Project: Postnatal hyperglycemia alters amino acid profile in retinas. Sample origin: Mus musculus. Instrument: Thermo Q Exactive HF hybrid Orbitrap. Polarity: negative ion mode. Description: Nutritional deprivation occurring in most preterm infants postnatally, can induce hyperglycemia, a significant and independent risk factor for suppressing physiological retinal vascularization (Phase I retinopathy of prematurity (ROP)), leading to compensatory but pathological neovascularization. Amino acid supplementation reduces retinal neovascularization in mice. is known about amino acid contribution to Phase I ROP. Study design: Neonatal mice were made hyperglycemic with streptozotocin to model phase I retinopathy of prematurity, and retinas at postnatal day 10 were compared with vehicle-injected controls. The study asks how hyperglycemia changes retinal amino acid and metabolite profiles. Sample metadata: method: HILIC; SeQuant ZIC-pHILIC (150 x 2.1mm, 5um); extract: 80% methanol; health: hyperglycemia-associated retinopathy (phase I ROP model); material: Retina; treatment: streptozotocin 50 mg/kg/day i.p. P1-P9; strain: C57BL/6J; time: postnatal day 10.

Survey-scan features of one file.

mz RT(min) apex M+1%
203.0425 14.47 2.3e4 34
260.1248 14.47 2.1e4 -
80.9640 14.49 8.1e4 -
714.2453 14.49 6.6e4 23
254.9812 14.49 3.7e4 -
709.1231 14.49 2.5e4 -
655.1093 14.49 2.2e4 25
91.0388 14.49 2.1e4 -
610.8701 14.49 1.6e4 -
306.0663 14.52 1.3e5 22
304.0605 14.52 1.6e4 -
675.0553 14.52 1.5e4 37
633.1269 14.54 1.4e5 24
210.9715 14.54 6.0e4 -
229.0459 14.54 3.0e4 -
293.5336 14.54 1.7e4 -
288.9493 14.56 6.0e4 -
296.0077 14.56 2.5e4 -
270.9387 14.56 2.3e4 -
673.0586 14.56 2.2e4 -
710.1150 14.56 2.0e4 -
281.0146 14.58 2.4e4 -
287.9529 14.58 1.6e4 -
96.9415 14.60 3.8e4 -
186.9640 14.60 2.7e4 -
204.9981 14.63 1.1e5 6
313.0036 14.63 4.4e4 -
482.9612 14.63 3.1e4 -
314.0184 14.63 2.4e4 -
94.9630 14.63 2.1e4 -
252.9142 14.65 6.8e4 -
709.1119 14.65 6.5e4 -
348.9022 14.65 2.7e4 -
731.0976 14.65 1.8e4 -
200.9854 14.65 1.8e4 -
272.9140 14.67 6.4e4 -
264.9420 14.67 4.2e4 -
254.9032 14.67 4.0e4 -
298.0270 14.67 3.9e4 -
306.9973 14.67 3.0e4 -
282.9527 14.67 2.7e4 -
238.9002 14.67 2.3e4 -
304.9816 14.67 1.7e4 -
288.9867 14.69 7.5e4 -
302.9659 14.69 6.4e4 -
180.9414 14.69 3.1e4 -
320.9765 14.69 2.5e4 -
118.9170 14.71 4.9e4 -
286.9711 14.71 2.7e4 -
561.9661 14.71 1.6e4 -
220.5041 14.74 2.6e4 -
97.0106 14.74 2.3e4 -
539.9844 14.78 7.0e4 12
198.9180 14.78 4.2e4 -
659.9346 14.78 1.8e4 -
79.9561 14.80 5.5e4 -
433.9830 14.80 4.8e4 -
316.8722 14.80 3.7e4 -
236.8830 14.80 2.7e4 -
197.9215 14.80 2.2e4 -
272.9045 14.80 1.9e4 -
120.9366 14.80 1.6e4 -
196.8716 14.80 1.6e4 -
254.8938 14.82 1.2e5 -
292.8945 14.82 7.5e4 -
259.8390 14.82 6.3e4 -
114.9351 14.82 6.3e4 -
167.5033 14.82 3.4e4 -
136.9514 14.82 2.7e4 -
222.8627 14.82 2.4e4 -
178.9117 14.82 1.9e4 -
450.7912 14.82 1.7e4 -
85.0283 14.84 1.4e5 -
106.0398 14.84 6.8e4 -
412.8439 14.84 4.7e4 -
330.8414 14.84 4.6e4 -
198.9265 14.84 2.8e4 -
180.5207 14.84 2.3e4 -
135.0300 14.84 2.2e4 -
256.8898 14.84 1.8e4 -
196.8658 14.84 1.7e4 -
107.0350 14.84 1.7e4 -
434.8258 14.86 6.6e4 -
96.9071 14.86 2.8e4 -
96.9240 14.86 2.7e4 -
290.9675 14.86 1.7e4 -
217.9079 14.86 1.7e4 -
553.9326 14.86 1.6e4 -
152.9164 14.88 4.8e4 -
93.0177 14.88 4.4e4 -
218.9129 14.88 1.8e4 -
138.9695 14.91 1.3e5 -
218.9044 14.91 8.2e4 -
456.8079 14.91 6.9e4 -
338.8542 14.91 2.5e4 -
232.8828 14.91 2.5e4 -
276.8417 14.91 2.5e4 -
232.8737 14.91 2.2e4 -
175.9360 14.91 2.1e4 -
576.7574 14.91 2.0e4 -
434.8354 14.91 1.7e4 -
196.8843 14.93 6.3e4 -
180.9415 14.93 3.9e4 -
91.0388 14.93 2.2e4 -
187.0239 14.93 2.1e4 -
294.8862 14.93 1.6e4 -
238.8907 14.95 7.4e4 -
96.9421 14.95 6.7e4 -
272.9140 14.95 5.2e4 -
358.8406 14.95 2.1e4 -
96.9773 14.95 1.8e4 -
314.8856 14.95 1.8e4 -
352.8326 14.95 1.6e4 -
270.9249 14.97 8.1e4 -
336.8677 14.97 4.9e4 -
106.0398 14.97 4.5e4 -
260.8729 14.97 2.8e4 -
143.9144 14.97 2.1e4 -
216.9181 15.00 1.1e5 -
158.9334 15.00 1.1e5 -
293.9968 15.00 6.7e4 -
196.8939 15.00 2.6e4 -
360.0240 15.00 2.2e4 -
168.9896 15.00 2.0e4 -
353.8987 15.00 1.7e4 -
358.8498 15.00 1.5e4 -
191.0656 15.02 1.2e5 7
372.9704 15.02 1.2e5 9
190.9705 15.02 1.1e5 -
238.9002 15.02 4.5e4 -
224.9057 15.02 3.5e4 -
371.9739 15.02 2.9e4 -
310.9688 15.02 2.5e4 -
87.0076 15.04 5.5e4 -
114.9351 15.04 4.9e4 -
262.0564 15.04 3.2e4 -
260.8824 15.04 2.7e4 -
254.9907 15.04 2.2e4 -
314.8953 15.04 1.6e4 -
336.8773 15.06 2.0e4 -
117.9275 15.06 1.8e4 -
360.9705 15.06 1.8e4 -
310.9783 15.09 2.5e4 -
213.0009 15.11 6.9e4 7
175.0239 15.11 3.6e4 -
94.9625 15.11 2.5e4 -
91.0052 15.11 1.7e4 -
91.0388 15.13 1.9e4 -
604.0702 15.16 6.0e4 18
93.0177 15.18 4.2e4 -
205.0344 15.18 4.1e4 -
234.9830 15.18 3.4e4 -
332.9602 15.18 1.6e4 -
87.0076 15.23 6.2e4 -
191.0661 15.27 1.0e5 7
190.9718 15.27 9.0e4 -
94.9631 15.27 2.3e4 -
216.9278 15.29 5.2e4 -
174.9460 15.32 8.9e4 -
98.9656 15.32 2.6e4 -
93.0177 15.34 4.2e4 -
368.9991 15.34 2.0e4 -
484.0487 15.36 5.3e4 18
506.0302 15.36 1.6e4 -
194.9455 15.38 4.3e4 -
252.9238 15.38 1.9e4 -
740.1874 15.38 1.9e4 -
93.0177 15.45 3.7e4 -
369.5897 15.45 1.7e4 -
136.9610 15.48 4.1e4 -
106.0398 15.50 3.5e4 -
154.9645 15.55 3.7e4 -
93.0177 15.57 4.4e4 -
422.0873 15.57 2.4e4 18
117.0181 15.60 1.0e5 5
196.9279 15.60 3.1e4 -
94.9960 15.60 2.5e4 -
161.0081 15.62 3.5e4 -
260.8920 15.66 3.2e4 -
91.0388 15.66 2.0e4 -
191.0671 15.71 4.3e4 -
180.9510 15.71 3.0e4 -
118.9504 15.73 5.0e4 -
238.9098 15.73 2.8e4 -
304.0606 15.76 4.4e4 12
80.9640 15.78 7.2e4 -
147.0288 15.78 5.2e4 -
114.9351 15.78 5.2e4 -
124.0062 15.80 1.2e5 -
158.9430 15.83 1.3e5 -
93.0177 15.83 4.0e4 -
152.9260 15.83 2.8e4 -
94.9960 15.85 2.9e4 -
135.0301 15.87 1.9e4 -
93.0177 15.90 3.7e4 -
258.8908 15.92 2.1e4 -
191.0660 15.94 3.5e4 -
254.0150 15.94 1.6e4 -
248.0230 16.01 4.1e4 12
580.0308 16.01 1.7e4 32
521.9835 16.04 3.4e4 -
601.0097 16.04 2.0e4 16
196.9280 16.06 2.9e4 -
579.0275 16.08 9.3e4 -
114.9351 16.08 4.7e4 -
386.0334 16.08 1.9e4 -
94.9624 16.10 2.5e4 -
91.0050 16.10 1.6e4 -
240.8703 16.13 5.4e4 -
201.1349 16.13 3.9e4 10
170.9959 16.13 1.8e4 -
234.8717 16.15 2.8e4 -
116.9818 16.15 2.3e4 -
98.9656 16.15 2.1e4 -
208.9339 16.15 2.1e4 -
237.8707 16.17 3.8e4 -
239.8709 16.17 2.0e4 -
242.8723 16.17 1.9e4 -
191.0669 16.17 1.9e4 -
236.8699 16.17 1.8e4 -
238.8696 16.20 3.2e4 -
107.0351 16.24 5.1e4 -
214.9388 16.31 1.6e4 -
94.9962 16.33 2.7e4 -
196.9281 16.36 3.0e4 -
98.9656 16.36 1.9e4 -
122.9664 16.38 7.5e4 -
80.9640 16.38 7.3e4 -
236.9208 16.38 2.4e4 -
204.9126 16.38 1.7e4 -
132.0556 16.38 1.6e4 -
91.0049 16.38 1.6e4 -
166.9564 16.40 5.5e4 -
328.0460 16.43 1.5e4 -
258.9030 16.45 1.5e4 -
224.9152 16.47 9.3e4 -
264.9081 16.47 4.5e4 -
194.9390 16.47 2.4e4 -
334.8961 16.47 2.0e4 -
91.0388 16.47 1.6e4 -
264.8987 16.47 1.5e4 -
184.9671 16.50 7.6e4 -
232.9242 16.50 4.9e4 -
94.9963 16.52 2.7e4 -
173.9566 16.54 5.3e4 -
262.9071 16.54 3.2e4 -
134.9720 16.54 2.5e4 -
228.9313 16.59 1.0e5 -
206.9492 16.59 2.4e4 -
140.9770 16.59 2.3e4 -
154.9463 16.61 6.1e4 -
146.9649 16.61 2.7e4 -
222.9143 16.63 5.5e4 -
93.0178 16.66 4.5e4 -
94.9630 16.66 2.6e4 -
330.8798 16.66 1.5e4 -
188.9385 16.68 1.0e5 4
96.9762 16.68 8.1e4 -
174.9539 16.68 3.7e4 -
294.9032 16.68 3.3e4 -
94.9964 16.68 2.6e4 -
192.9187 16.70 3.5e4 -
328.8791 16.70 1.9e4 -
280.8730 16.70 1.8e4 -
98.9656 16.70 1.8e4 -
196.9348 16.70 1.5e4 -
156.9421 16.73 9.9e4 -
313.9307 16.75 2.7e4 -
235.9531 16.77 1.1e5 -
194.9050 16.80 1.3e5 -
272.8830 16.80 1.6e4 -
114.9351 16.92 5.5e4 -
98.9656 16.92 2.1e4 -
375.0169 16.92 1.7e4 -
461.9931 16.92 1.6e4 -
382.9993 16.94 1.7e4 -
462.0030 16.97 4.4e4 -
258.0613 16.97 1.8e4 -
418.0295 16.99 1.4e5 14
128.5261 16.99 7.5e4 -
172.0605 16.99 7.0e4 9
284.0409 16.99 6.4e4 13
93.0177 16.99 4.5e4 -
137.5314 16.99 3.7e4 -
502.0133 16.99 3.5e4 -
190.9707 16.99 3.0e4 -
91.0051 16.99 1.9e4 -
301.9564 16.99 1.9e4 -
512.0893 16.99 1.9e4 -
361.0173 16.99 1.7e4 -
358.0174 16.99 1.7e4 -
419.9872 17.02 1.2e5 13
146.0447 17.02 8.1e4 -
685.0964 17.02 7.3e4 25
358.0090 17.02 5.5e4 -
196.0606 17.02 5.2e4 10
398.0392 17.02 3.3e4 -
173.0082 17.02 3.2e4 -
98.9655 17.02 2.6e4 -
91.0388 17.02 2.2e4 -
249.1451 17.02 1.9e4 -
122.9923 17.02 1.8e4 -
362.0181 17.02 1.7e4 -
424.0058 17.02 1.7e4 -
380.0289 17.04 3.9e4 -
707.0786 17.04 3.8e4 25
92.0242 17.04 3.7e4 -
294.9930 17.04 3.5e4 -
191.0676 17.04 2.4e4 -
81.0446 17.04 1.9e4 -
353.0345 17.04 1.7e4 31
440.0208 17.06 6.8e4 15
424.0357 17.06 5.0e4 13
440.0112 17.06 3.3e4 20
379.9909 17.06 3.1e4 16
145.0508 17.06 1.6e4 -
114.9351 17.08 5.3e4 -
98.9655 17.08 2.4e4 -
372.0079 17.08 2.3e4 -
320.1631 17.10 8.8e4 -
386.0080 17.12 8.5e4 11
209.0084 17.12 6.0e4 9
483.9849 17.15 2.8e4 -
407.9898 17.15 2.5e4 -
401.9728 17.15 1.9e4 -
505.9671 17.17 2.2e4 -
94.9958 17.19 2.6e4 -
175.0238 17.21 2.0e4 -
195.9050 17.21 1.9e4 -
272.8829 17.21 1.7e4 -
235.9530 17.24 1.0e5 -
208.9339 17.24 1.8e4 -
94.9631 17.28 2.3e4 -
98.9656 17.31 2.1e4 -
158.9430 17.33 1.1e5 -
124.0062 17.33 8.4e4 -
93.0177 17.33 3.6e4 -
236.9208 17.33 2.0e4 -
118.9504 17.35 3.4e4 -
260.8920 17.35 2.2e4 -
216.9183 17.35 1.7e4 -
192.9187 17.40 3.1e4 -
196.9280 17.40 2.6e4 -
238.9004 17.40 1.6e4 -
109.0395 17.42 4.4e4 -
158.9335 17.42 4.3e4 -
92.0242 17.42 3.8e4 -
216.9278 17.42 2.3e4 -
98.9656 17.42 2.3e4 -
132.0555 17.42 2.1e4 -
145.0508 17.42 1.9e4 -
107.0351 17.45 8.1e4 -
118.9408 17.45 6.5e4 -
163.0615 17.45 1.9e4 -
136.0505 17.45 1.8e4 -
131.0352 17.45 1.7e4 -
122.0348 17.45 1.7e4 -
110.0348 17.45 1.6e4 -
224.9152 17.47 7.8e4 -
94.9626 17.47 2.8e4 -
238.9098 17.47 1.6e4 -
94.9964 17.54 2.7e4 -
145.0509 17.54 1.5e4 -
93.0177 17.56 4.0e4 -
171.0741 17.58 1.9e4 -
140.0107 17.58 1.8e4 -
98.9656 17.61 2.0e4 -
117.9275 17.63 2.0e4 -
94.9958 17.65 2.4e4 -
194.9390 17.72 2.5e4 -
91.0365 17.79 1.7e4 -
94.9960 17.81 2.7e4 -
224.9057 17.90 2.9e4 -
313.9307 17.90 2.6e4 17
258.8907 17.90 2.1e4 -
94.9625 17.93 2.6e4 -
152.9260 17.93 2.1e4 -
91.0050 17.93 1.7e4 -
264.9080 17.95 4.4e4 -
194.9390 18.00 2.5e4 -
198.9534 18.05 1.6e4 -
94.9628 18.07 2.8e4 -
449.1048 18.09 5.5e4 18
159.1128 18.12 1.8e4 -
224.0482 18.14 2.2e4 -
106.0399 18.19 1.1e5 -
94.9962 18.19 2.7e4 -
91.0388 18.19 1.9e4 -
107.0351 18.21 3.1e4 -
194.9390 18.23 2.5e4 -
153.0658 18.26 2.1e4 -
76.9688 18.30 9.6e4 -
98.9656 18.30 2.1e4 -
154.9463 18.33 8.2e4 -
93.0177 18.33 4.3e4 -
134.9720 18.33 3.0e4 -
244.1662 18.35 2.8e4 -
306.1668 18.37 6.1e4 15
94.9629 18.39 2.7e4 -
94.9950 18.39 1.8e4 -
